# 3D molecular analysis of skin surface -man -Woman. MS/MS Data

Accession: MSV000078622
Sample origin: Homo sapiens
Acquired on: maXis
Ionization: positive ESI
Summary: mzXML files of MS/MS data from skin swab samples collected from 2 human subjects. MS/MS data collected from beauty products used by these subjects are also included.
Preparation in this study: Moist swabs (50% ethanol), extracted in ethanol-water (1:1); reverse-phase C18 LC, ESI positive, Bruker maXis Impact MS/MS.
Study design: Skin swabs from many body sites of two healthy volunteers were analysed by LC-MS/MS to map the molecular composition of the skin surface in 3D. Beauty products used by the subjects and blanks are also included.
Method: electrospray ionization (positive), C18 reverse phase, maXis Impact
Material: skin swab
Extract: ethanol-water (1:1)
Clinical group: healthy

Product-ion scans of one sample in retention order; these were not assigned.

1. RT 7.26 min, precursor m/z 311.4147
ProductMz,Abund
107.968,60
135.008,77
156.982,79
158.121,60
161.092,65
189.037,77
200.857,60
234.017,67
250.736,77
257.911,85
258.179,73
273.027,65
274.100,83
278.731,71
283.173,92
290.133,100
301.170,77
309.123,71

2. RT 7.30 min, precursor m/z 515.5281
ProductMz,Abund
133.083,47
142.939,100
143.079,56
172.942,48
200.147,35
251.828,37
288.043,33
304.221,49
304.266,48
335.269,35
378.342,37
395.310,64
412.117,47
413.317,51
435.372,42
467.312,45
482.315,64
512.311,45

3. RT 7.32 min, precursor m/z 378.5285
ProductMz,Abund
105.082,81
171.824,65
183.120,83
219.142,100
220.777,12
226.948,33
240.095,92
250.935,87
256.172,92
272.077,96
277.202,87
278.150,83
283.874,62
291.705,69
376.243,60

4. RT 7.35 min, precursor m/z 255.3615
ProductMz,Abund
89.997,29
95.088,45
107.082,64
109.097,34
121.101,45
125.098,45
137.134,45
149.130,36
167.143,36
173.156,33
181.152,55
185.150,36
211.062,46
213.122,31
216.886,41
219.208,76
220.207,38
237.224,100

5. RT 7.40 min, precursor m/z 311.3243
ProductMz,Abund
105.066,39
109.930,28
115.060,34
126.883,31
135.004,30
135.048,100
146.071,27
150.069,48
161.094,69
162.093,39
177.053,76
203.103,31
211.258,30
217.963,31
257.243,34
263.207,31
289.995,34
293.192,37

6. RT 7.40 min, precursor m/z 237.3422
ProductMz,Abund
109.101,50
116.959,57
123.117,54
126.129,41
135.115,100
136.116,53
138.134,57
149.135,66
156.048,62
190.001,28
191.025,45
219.211,97
227.885,54
235.099,37

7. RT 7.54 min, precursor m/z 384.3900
ProductMz,Abund
123.075,40
177.167,40
188.053,39
206.173,64
213.046,50
240.277,41
270.956,49
272.061,100
290.974,51
299.153,68
316.715,45
319.205,61
342.208,58
367.315,50
368.390,45
369.388,43
378.844,40
382.439,56

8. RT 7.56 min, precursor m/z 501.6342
ProductMz,Abund
142.941,100
171.055,56
175.940,71
241.129,84
257.055,66
283.258,52
284.269,66
284.887,64
306.971,79
331.161,66
332.894,58
334.242,60
377.177,61
431.266,56
465.287,68
486.174,63
499.297,53
499.374,95

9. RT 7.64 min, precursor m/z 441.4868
ProductMz,Abund
135.004,65
158.120,100
270.969,67
323.217,98
329.197,59
329.281,43
342.275,100
354.928,53
362.336,67
381.296,59
387.135,61
408.267,86
420.385,76
422.816,49
427.362,76
432.316,80
439.245,92
439.320,47

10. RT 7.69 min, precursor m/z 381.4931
ProductMz,Abund
177.162,41
204.892,59
227.059,50
236.115,96
247.924,50
284.209,80
297.160,73
328.403,71
339.182,100
349.055,57
356.940,70
363.306,70
364.316,91
376.713,34
378.078,21
379.910,14

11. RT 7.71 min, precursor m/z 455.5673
ProductMz,Abund
177.109,55
184.015,52
184.891,55
241.154,65
244.307,72
251.175,75
312.906,64
385.739,67
392.939,52
396.006,77
404.225,67
409.914,58
413.200,94
423.271,72
423.783,64
453.199,71
453.233,78
453.335,100

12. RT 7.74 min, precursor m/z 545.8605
ProductMz,Abund
135.004,66
173.075,74
201.161,66
261.139,57
308.130,63
409.877,74
493.449,77
498.892,71
508.597,63
516.322,57
523.973,100
525.377,57
526.394,59
526.536,60
534.064,63
535.459,70
544.331,89
545.864,70

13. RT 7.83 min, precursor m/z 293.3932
ProductMz,Abund
108.887,16
114.027,16
158.960,14
160.133,100
161.132,18
161.162,23
163.096,6
198.980,6
200.876,6
208.830,15
235.126,13
250.881,17
273.099,14
273.217,14

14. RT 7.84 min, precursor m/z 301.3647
ProductMz,Abund
103.075,30
139.186,23
145.152,24
151.028,35
155.085,40
158.128,43
159.113,35
185.904,26
199.160,33
216.212,48
220.207,33
240.243,24
257.246,28
258.248,100
259.248,30
275.254,28
276.255,24
299.105,34

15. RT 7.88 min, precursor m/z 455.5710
ProductMz,Abund
152.197,18
175.005,9
203.139,98
217.120,80
253.871,60
287.097,100
294.194,76
338.900,75
339.953,56
370.847,11
387.319,49
393.211,78
404.016,53
414.117,65
443.684,45
453.203,67

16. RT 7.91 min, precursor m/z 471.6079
ProductMz,Abund
161.029,45
215.120,41
264.924,48
270.979,45
305.078,44
331.784,46
350.187,66
351.913,61
398.162,69
406.328,51
407.331,62
407.930,100
435.849,39
451.304,41
451.346,72
457.518,59
467.355,41
470.026,61

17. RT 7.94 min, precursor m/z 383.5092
ProductMz,Abund
105.941,22
111.125,24
115.035,28
145.131,24
182.155,23
241.123,28
243.018,28
253.830,23
296.311,29
319.689,31
338.340,87
338.388,30
339.356,35
340.775,27
342.227,26
351.275,23
361.655,30
381.294,100

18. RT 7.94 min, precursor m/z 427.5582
ProductMz,Abund
106.887,81
133.044,79
134.997,85
135.085,85
147.113,76
186.822,83
193.863,79
216.915,74
226.949,96
248.875,100
298.363,98
310.342,81
369.205,76
393.294,83
399.980,81
406.336,76
425.156,89
425.390,83

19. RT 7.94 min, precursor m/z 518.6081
ProductMz,Abund
158.957,44
174.965,62
237.074,52
246.145,49
267.170,50
283.224,68
311.289,50
412.217,52
420.218,51
470.820,57
515.283,46
515.359,100
515.395,54
515.653,65
515.879,51
516.310,63
516.344,70
516.409,73

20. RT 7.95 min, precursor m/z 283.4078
ProductMz,Abund
111.078,33
111.114,32
123.115,29
129.089,39
135.120,39
137.135,42
153.127,36
168.150,41
177.166,35
181.155,56
188.979,30
208.106,42
223.247,31
240.178,39
247.237,100
252.713,38
265.253,76
281.221,31

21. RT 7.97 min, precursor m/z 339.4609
ProductMz,Abund
136.930,75
137.132,89
186.210,85
227.191,58
246.226,25
270.965,91
294.826,100
299.219,66
301.205,81
303.305,74
321.214,47
337.097,28

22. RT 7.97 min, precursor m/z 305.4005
ProductMz,Abund
147.825,9
240.950,58
293.185,100
303.104,64

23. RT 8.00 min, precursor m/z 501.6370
ProductMz,Abund
97.101,19
151.834,18
227.126,92
228.127,36
245.135,54
246.137,27
313.270,69
318.882,18
357.200,18
433.318,26
443.270,19
481.342,36
481.379,23
483.368,100
484.368,48
499.306,32
499.352,25
499.982,19

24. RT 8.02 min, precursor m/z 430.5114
ProductMz,Abund
252.732,52
259.082,61
268.867,68
311.297,85
342.205,49
362.927,48
384.821,51
387.774,72
388.267,55
389.284,63
390.215,72
392.182,48
407.785,61
409.289,82
421.794,59
427.340,100
427.791,85
428.239,48

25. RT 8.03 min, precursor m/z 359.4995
ProductMz,Abund
109.085,8
109.101,18
111.114,8
120.873,8
123.110,10
151.150,8
157.808,8
224.163,9
241.206,8
249.256,18
267.265,100
268.268,28
285.276,14
303.294,11
321.274,8
338.270,9
341.302,93
342.301,29

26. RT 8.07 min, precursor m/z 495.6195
ProductMz,Abund
133.094,36
135.000,67
137.067,36
208.988,28
226.944,100
249.254,33
270.985,38
272.254,33
287.148,31
358.995,33
380.865,27
383.299,37
423.331,29
456.113,32
463.276,38
492.583,27
493.303,34
493.400,32

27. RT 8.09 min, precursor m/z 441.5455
ProductMz,Abund
117.090,75
165.083,67
190.893,71
262.900,75
315.116,35
327.186,54
327.690,23
341.314,60
353.216,62
376.983,75
381.303,77
408.773,92
421.303,100
424.208,69
439.261,90
439.338,77
439.891,27

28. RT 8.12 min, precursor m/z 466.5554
ProductMz,Abund
129.093,87
141.074,71
147.994,83
184.887,85
210.123,88
245.090,98
270.972,63
279.046,100
325.320,69
332.752,69
336.804,81
336.837,81
361.310,62
423.278,69
425.311,71
463.344,94
464.310,79
464.776,75

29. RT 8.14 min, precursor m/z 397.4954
ProductMz,Abund
122.092,62
135.000,63
139.176,62
157.006,55
193.121,55
273.270,82
299.167,60
304.952,51
311.214,57
333.286,51
337.290,46
339.266,100
353.321,55
354.234,43
354.302,77
355.145,55
381.338,83
395.249,60

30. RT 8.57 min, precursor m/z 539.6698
ProductMz,Abund
135.002,55
143.043,65
153.063,56
179.173,61
200.953,59
207.903,52
210.112,71
221.147,71
230.215,57
270.975,60
291.267,52
293.966,49
393.243,65
430.915,59
488.325,61
496.323,50
510.345,100
537.611,71

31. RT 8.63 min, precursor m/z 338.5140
ProductMz,Abund
79.890,77
105.060,88
114.093,88
139.108,96
151.146,90
156.135,73
178.875,88
202.992,79
221.224,85
226.209,73
238.145,92
247.236,85
268.952,81
296.301,75
303.300,79
320.330,88
321.313,96
322.317,100

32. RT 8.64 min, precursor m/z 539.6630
ProductMz,Abund
189.807,83
192.102,54
207.871,44
270.980,100
279.167,75
299.178,49
326.395,49
327.154,63
374.081,45
377.220,52
401.941,54
411.329,51
442.153,46
466.830,61
495.393,48
536.321,65
537.270,51
537.365,50

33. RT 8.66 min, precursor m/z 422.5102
ProductMz,Abund
127.125,77
149.020,40
216.919,100
217.936,38
234.179,42
270.969,51
280.158,45
286.957,54
288.026,45
327.259,45
352.892,41
354.674,42
382.179,45
382.226,63
407.359,56
419.750,50
420.153,45
420.280,44

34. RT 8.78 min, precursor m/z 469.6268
ProductMz,Abund
226.955,58
227.864,100
265.960,53
268.959,52
270.982,39
296.780,45
365.959,65
411.164,41
413.252,41
416.941,42
417.063,37
420.312,54
431.651,47
437.278,66
462.678,40
467.250,43
467.308,65
467.351,37

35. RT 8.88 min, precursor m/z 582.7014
ProductMz,Abund
134.997,66
158.968,63
309.277,83
310.279,57
312.987,69
377.182,60
410.220,58
446.931,78
447.912,62
469.387,62
504.299,71
526.825,58
549.768,60
557.310,86
568.005,94
580.380,65
580.871,66
580.977,100

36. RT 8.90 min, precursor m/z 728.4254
ProductMz,Abund
236.914,43
294.946,43
523.323,48
676.421,46
698.630,52
700.441,45
700.999,53
716.440,47
718.284,43
719.431,48
719.778,47
721.760,43
725.439,90
725.521,62
725.914,47
726.082,100
726.674,45
726.772,50

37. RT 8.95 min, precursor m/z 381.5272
ProductMz,Abund
121.916,100
130.067,55
135.001,57
144.927,53
176.080,80
177.058,76
226.945,69
243.942,88
310.040,71
314.999,78
344.147,63
379.208,33
379.259,82

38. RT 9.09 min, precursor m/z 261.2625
ProductMz,Abund
81.979,72
154.966,54
155.115,53
170.975,54
246.251,57
250.897,58
259.076,39
259.110,100
259.155,58

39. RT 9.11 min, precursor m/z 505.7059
ProductMz,Abund
155.175,42
175.136,60
197.221,79
255.265,79
300.080,58
313.303,97
313.346,64
314.047,45
314.306,100
314.816,44
320.865,58
333.188,55
417.238,57
423.934,44
433.248,48
437.239,44
441.320,45
503.287,57

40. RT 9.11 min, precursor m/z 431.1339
ProductMz,Abund
158.964,8
212.971,4
216.918,7
226.949,100
228.907,4
228.958,5
250.232,6
263.088,6
294.929,4
386.849,8
411.357,6
428.230,6
428.366,4
428.444,6
428.737,6
429.264,8
429.319,8
429.396,8

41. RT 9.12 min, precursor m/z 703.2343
ProductMz,Abund
158.968,18
226.947,100
270.976,18
271.008,15
280.978,15
302.207,15
321.246,15
362.923,19
566.889,24
634.893,18
677.740,15
677.932,18
685.898,16
690.015,17
700.424,15
701.383,21
701.491,16
701.531,22

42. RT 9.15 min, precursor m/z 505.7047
ProductMz,Abund
117.090,24
127.148,33
155.066,29
166.213,30
184.888,25
197.226,36
198.100,30
255.268,100
256.274,28
258.295,26
279.895,30
313.309,61
320.868,26
331.056,27
371.342,59
371.952,29
503.321,25
503.812,27

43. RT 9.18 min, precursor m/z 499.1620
ProductMz,Abund
158.962,13
188.906,12
226.950,100
227.975,11
228.955,17
242.922,12
283.174,10
294.943,13
320.868,12
362.925,26
364.883,12
388.860,11
430.936,13
455.142,10
455.316,15
456.046,12
460.186,10
497.235,11

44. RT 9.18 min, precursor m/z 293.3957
ProductMz,Abund
109.936,38
133.071,17
136.972,29
140.115,26
142.119,29
158.967,100
159.968,36
160.132,74
161.138,33
207.963,19
226.951,47
227.054,23
246.111,21
253.115,30
273.208,22
274.218,30
291.100,19
291.196,12

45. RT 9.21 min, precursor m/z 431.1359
ProductMz,Abund
90.992,22
158.996,13
159.986,11
171.073,14
181.002,13
191.932,11
226.990,100
227.997,13
287.220,11
311.351,14
361.239,10
363.005,8
411.507,9
428.303,8
428.384,10
429.201,10
429.345,9
429.393,17

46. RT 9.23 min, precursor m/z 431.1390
ProductMz,Abund
99.030,5
159.019,10
227.029,100
228.035,8
231.071,9
246.310,7
247.032,9
251.097,7
295.041,25
298.111,8
361.692,7
363.053,17
385.000,8
415.396,9
429.392,8
429.425,10
429.437,11
429.463,7

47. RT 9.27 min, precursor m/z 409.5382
ProductMz,Abund
135.003,100
152.180,27
218.174,52
270.979,62
271.972,47
272.932,54
322.937,6
343.218,31
351.294,21
360.918,56
394.396,50
407.187,50

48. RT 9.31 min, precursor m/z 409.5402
ProductMz,Abund
128.022,34
136.002,34
142.946,44
161.014,43
242.277,31
259.018,31
265.955,42
270.977,100
271.979,40
293.270,37
301.032,38
342.017,36
342.698,27
349.182,35
350.176,32
376.231,31
407.183,28
407.251,47

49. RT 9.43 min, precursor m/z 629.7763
ProductMz,Abund
135.004,45
158.964,49
173.152,69
214.151,45
226.951,100
242.304,40
243.185,48
289.229,48
302.224,45
331.219,52
349.268,46
493.949,41
498.895,47
596.417,52
600.416,42
615.191,43
626.472,44
627.374,62

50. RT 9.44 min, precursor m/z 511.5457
ProductMz,Abund
124.081,19
133.087,21
135.001,20
142.937,100
144.932,42
172.129,15
226.960,20
305.008,25
353.093,22
396.081,15
444.305,17
455.150,19
493.268,12
509.144,16
509.194,20
509.288,17
509.377,17
509.454,20

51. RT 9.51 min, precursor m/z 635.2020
ProductMz,Abund
158.964,17
226.950,100
296.900,14
362.923,27
363.919,17
391.107,17
430.911,20
431.915,15
498.897,63
498.957,18
507.395,15
566.885,43
600.393,16
600.890,25
631.432,24
632.316,15
632.452,19
633.449,26

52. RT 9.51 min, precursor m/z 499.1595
ProductMz,Abund
88.080,9
158.967,14
184.882,10
216.974,11
226.950,100
227.954,12
242.202,11
291.926,11
294.938,23
361.091,12
362.925,32
363.922,13
425.291,11
430.904,20
487.791,10
496.664,9
496.939,9
497.411,75

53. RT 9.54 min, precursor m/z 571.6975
ProductMz,Abund
199.984,63
252.226,77
271.150,59
325.232,63
351.825,59
362.913,63
364.914,58
385.115,56
392.881,58
394.342,64
406.911,73
488.320,66
500.820,63
504.908,72
558.927,69
568.410,63
569.317,100
569.704,58

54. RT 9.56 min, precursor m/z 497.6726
ProductMz,Abund
90.982,9
158.966,9
221.971,9
226.950,100
227.957,13
294.935,16
318.141,9
327.108,10
354.337,8
362.925,24
363.926,11
374.185,10
431.924,9
451.258,9
453.442,9
494.561,8
495.389,10
495.570,11

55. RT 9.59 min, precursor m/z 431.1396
ProductMz,Abund
99.961,10
157.109,6
158.966,8
184.983,11
192.823,7
226.950,100
227.955,15
238.799,6
294.932,5
297.000,7
309.288,7
318.947,6
362.926,13
397.278,6
429.207,8
429.256,6
429.319,6
429.380,8

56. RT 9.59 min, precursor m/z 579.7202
ProductMz,Abund
164.919,84
226.946,61
227.126,56
227.948,63
243.073,65
270.972,50
282.270,66
306.892,66
309.984,65
311.977,66
373.246,71
401.944,76
430.920,63
444.205,69
447.200,63
484.212,68
576.403,100
577.430,53

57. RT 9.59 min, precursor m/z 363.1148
ProductMz,Abund
140.077,8
158.964,75
159.151,18
187.892,21
223.152,3
226.950,100
227.990,20
228.967,18
234.264,5
361.149,52
361.182,16
361.190,13
361.239,18
361.296,20
363.113,14

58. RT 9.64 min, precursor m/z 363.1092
ProductMz,Abund
90.976,10
96.966,6
158.963,22
162.050,6
169.062,7
182.999,6
226.226,8
226.950,100
226.978,6
227.952,5
228.955,8
230.019,5
271.975,5
295.838,5
347.233,6
360.135,10
361.142,13
361.352,5

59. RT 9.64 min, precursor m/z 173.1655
ProductMz,Abund
107.996,58
110.059,65
129.897,84
133.030,84
146.081,71
158.093,65
160.106,67
171.070,100

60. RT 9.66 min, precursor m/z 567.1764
ProductMz,Abund
133.984,32
226.948,100
255.036,25
263.155,27
294.931,48
295.950,30
319.927,28
362.921,94
362.965,31
375.354,27
430.910,68
437.977,27
504.672,31
542.636,29
543.350,30
564.363,30
565.179,27
565.308,27

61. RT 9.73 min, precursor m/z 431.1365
ProductMz,Abund
151.038,7
158.964,28
169.923,9
226.949,100
294.007,8
294.934,27
295.934,7
298.291,7
362.924,46
363.920,10
363.942,8
364.944,8
385.958,9
428.371,7
428.741,7
429.185,13
429.284,11
429.320,17

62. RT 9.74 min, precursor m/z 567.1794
ProductMz,Abund
86.919,28
158.966,47
226.949,100
228.952,35
251.017,24
271.704,26
289.896,28
312.322,35
362.924,83
363.003,35
364.894,27
430.912,99
431.909,29
432.921,23
507.140,35
564.359,22
565.367,26
565.425,27

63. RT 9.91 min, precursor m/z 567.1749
ProductMz,Abund
129.988,11
158.962,24
226.948,45
238.258,9
252.899,10
319.134,11
325.949,9
362.851,16
362.928,20
363.921,11
401.935,15
430.914,100
431.916,15
432.895,10
498.905,16
548.582,10
565.346,11
565.404,11

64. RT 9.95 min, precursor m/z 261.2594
ProductMz,Abund
96.071,54
131.878,11
231.080,37
259.078,100
259.114,54

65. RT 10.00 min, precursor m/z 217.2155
ProductMz,Abund
119.069,51
130.063,64
161.828,93
202.799,100
208.046,73
215.090,51

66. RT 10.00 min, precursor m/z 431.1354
ProductMz,Abund
125.094,11
158.965,13
174.098,4
226.948,100
236.099,3
241.280,13
329.935,10
333.134,13
429.186,22
429.318,15

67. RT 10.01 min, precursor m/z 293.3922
ProductMz,Abund
90.974,34
99.086,34
100.069,16
142.119,28
158.964,100
160.136,69
176.979,43
191.110,33
226.956,69
267.134,16
269.069,26
279.189,22
291.181,24

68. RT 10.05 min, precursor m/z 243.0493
ProductMz,Abund
106.948,20
154.192,62
171.027,100
187.977,11
196.122,51
226.143,67
241.160,67

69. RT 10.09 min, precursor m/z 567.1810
ProductMz,Abund
124.958,15
158.963,41
226.125,16
226.949,63
242.927,15
265.960,19
266.166,22
268.955,18
294.937,23
362.924,100
363.935,33
364.935,16
393.831,19
430.913,63
498.897,27
506.960,17
564.358,27
564.448,20

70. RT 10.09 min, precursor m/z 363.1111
ProductMz,Abund
90.978,29
158.964,100
219.808,10
226.844,17
226.949,57
227.200,19
294.935,24
317.186,16
318.232,16
361.144,11

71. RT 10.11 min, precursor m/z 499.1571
ProductMz,Abund
129.981,6
158.963,8
163.933,8
216.008,10
226.951,100
227.947,12
228.954,9
252.903,6
272.902,6
289.030,8
315.958,10
320.868,13
362.924,21
388.846,10
430.896,8
434.923,6
456.867,10
458.953,9

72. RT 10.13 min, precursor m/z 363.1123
ProductMz,Abund
75.979,16
159.004,100
160.005,10
160.130,3
161.012,12
225.030,10
227.007,70
243.112,11
252.930,10
280.814,12
361.239,15
361.291,17
